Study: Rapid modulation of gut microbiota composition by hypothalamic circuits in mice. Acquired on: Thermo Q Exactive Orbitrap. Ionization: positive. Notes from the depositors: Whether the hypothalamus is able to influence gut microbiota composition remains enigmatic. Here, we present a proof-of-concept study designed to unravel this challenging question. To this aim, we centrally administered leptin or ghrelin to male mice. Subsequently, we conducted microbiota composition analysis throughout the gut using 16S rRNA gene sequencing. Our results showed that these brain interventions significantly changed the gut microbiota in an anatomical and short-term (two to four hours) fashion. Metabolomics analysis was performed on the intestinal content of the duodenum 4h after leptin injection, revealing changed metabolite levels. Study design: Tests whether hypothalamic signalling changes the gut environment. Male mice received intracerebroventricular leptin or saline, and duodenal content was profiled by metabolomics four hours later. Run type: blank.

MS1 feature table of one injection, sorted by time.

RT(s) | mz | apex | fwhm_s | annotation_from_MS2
790 | 88.0757 | 9.8e5 | 23 | C4H10NO+
790 | 108.0682 | 5.1e5 | 29 |
790 | 79.9898 | 4.5e5 | 19 |
799 | 83.0604 | 5.0e7 | 29 |
799 | 84.0574 | 4.2e5 | 23 |
803 | 88.0757 | 9.2e5 | 13 | C4H10NO+
806 | 64.0160 | 3.7e6 | 26 |
809 | 108.0682 | 4.9e5 | 16 |
809 | 79.9898 | 4.5e5 | 26 |
819 | 81.0448 | 1.7e7 | 42 |
819 | 141.1135 | 8.5e5 | 22 |
822 | 100.0757 | 4.1e6 | 19 | C5H10NO+
832 | 88.0757 | 9.8e5 | 26 | C4H10NO+
835 | 74.0965 | 5.6e6 | 100 |
835 | 100.0757 | 4.3e6 | 19 | C5H10NO+
835 | 141.1135 | 7.9e5 | 13 |
835 | 108.0682 | 4.9e5 | 32 |
841 | 74.0965 | 4.3e6 | 19 |
841 | 84.0574 | 4.0e5 | 45 |
845 | 79.9898 | 4.7e5 | 29 |
848 | 100.0757 | 4.0e6 | 23 | C5H10NO+
851 | 74.0965 | 4.4e6 | 16 |
851 | 84.0637 | 2.6e6 | 29 |
851 | 146.9803 | 2.0e6 | 100 |
851 | 130.1591 | 1.4e6 | 55 |
851 | 88.0757 | 9.9e5 | 23 | C4H10NO+
851 | 108.0682 | 4.9e5 | 42 |
858 | 81.0448 | 1.6e7 | 36 |
870 | 83.0604 | 5.2e7 | 29 |
870 | 100.0757 | 3.4e6 | 29 | C5H10NO+
870 | 82.0481 | 7.0e5 | 13 |
874 | 64.0160 | 3.7e6 | 26 |
874 | 96.0637 | 3.8e5 | 13 |
877 | 130.1590 | 1.7e6 | 52 |
877 | 88.0757 | 1.1e6 | 29 | C4H10NO+
883 | 83.0604 | 5.0e7 | 23 |
893 | 83.0575 | 3.9e5 | 23 |
897 | 82.0481 | 7.4e5 | 16 |
897 | 108.0682 | 4.5e5 | 16 |
900 | 64.0160 | 4.0e6 | 16 |
